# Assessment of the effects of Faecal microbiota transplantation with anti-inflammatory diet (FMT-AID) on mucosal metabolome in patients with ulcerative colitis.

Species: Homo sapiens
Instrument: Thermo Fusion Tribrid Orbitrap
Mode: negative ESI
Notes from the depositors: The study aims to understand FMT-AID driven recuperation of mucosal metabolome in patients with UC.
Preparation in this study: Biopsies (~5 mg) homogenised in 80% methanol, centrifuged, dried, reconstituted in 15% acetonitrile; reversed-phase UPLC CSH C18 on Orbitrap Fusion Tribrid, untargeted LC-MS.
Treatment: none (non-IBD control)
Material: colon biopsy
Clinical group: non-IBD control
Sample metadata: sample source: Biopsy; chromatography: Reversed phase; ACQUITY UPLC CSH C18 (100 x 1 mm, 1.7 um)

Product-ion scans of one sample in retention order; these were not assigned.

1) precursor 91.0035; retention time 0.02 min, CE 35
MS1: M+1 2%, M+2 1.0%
strong (>30%): 51.167 51.738 59.966 61.752 64.075 72.993 76.247

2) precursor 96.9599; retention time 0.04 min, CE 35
strong (>30%): 79.957 96.960
medium (5-30%): 78.959

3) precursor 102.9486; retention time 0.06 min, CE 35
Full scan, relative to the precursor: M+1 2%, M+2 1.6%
strong (>30%): 56.032 57.034 59.014 75.008

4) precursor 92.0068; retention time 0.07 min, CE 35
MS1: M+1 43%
strong (>30%): 50.005 52.903 54.849 59.336 65.657 67.419 72.366 82.997 89.533

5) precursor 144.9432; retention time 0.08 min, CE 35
strong (>30%): 100.933
medium (5-30%): 81.962 83.050 90.028 99.926 100.904 112.963

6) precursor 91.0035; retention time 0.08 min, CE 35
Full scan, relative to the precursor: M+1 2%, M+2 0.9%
strong (>30%): 51.047 55.913 66.980 72.993 76.051 85.986

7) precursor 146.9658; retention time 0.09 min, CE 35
strong (>30%): 61.988

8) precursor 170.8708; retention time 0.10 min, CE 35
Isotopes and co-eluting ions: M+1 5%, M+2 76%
strong (>30%): 126.881
medium (5-30%): 55.835 60.183 88.266 90.314 104.722 111.622 112.393 163.313

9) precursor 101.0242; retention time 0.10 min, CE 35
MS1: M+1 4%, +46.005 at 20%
strong (>30%): 51.302 54.144 56.054 57.866 58.780 59.252 59.834 61.739 69.372 70.422 73.873

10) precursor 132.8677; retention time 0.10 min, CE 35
strong (>30%): 87.009 132.868
medium (5-30%): 73.940 108.120

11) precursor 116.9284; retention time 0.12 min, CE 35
strong (>30%): 99.925 116.928
medium (5-30%): 73.029
weak (<5%): 71.050

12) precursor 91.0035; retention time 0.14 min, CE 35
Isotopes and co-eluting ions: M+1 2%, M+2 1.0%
strong (>30%): 53.165 61.714 72.993 74.331 79.284
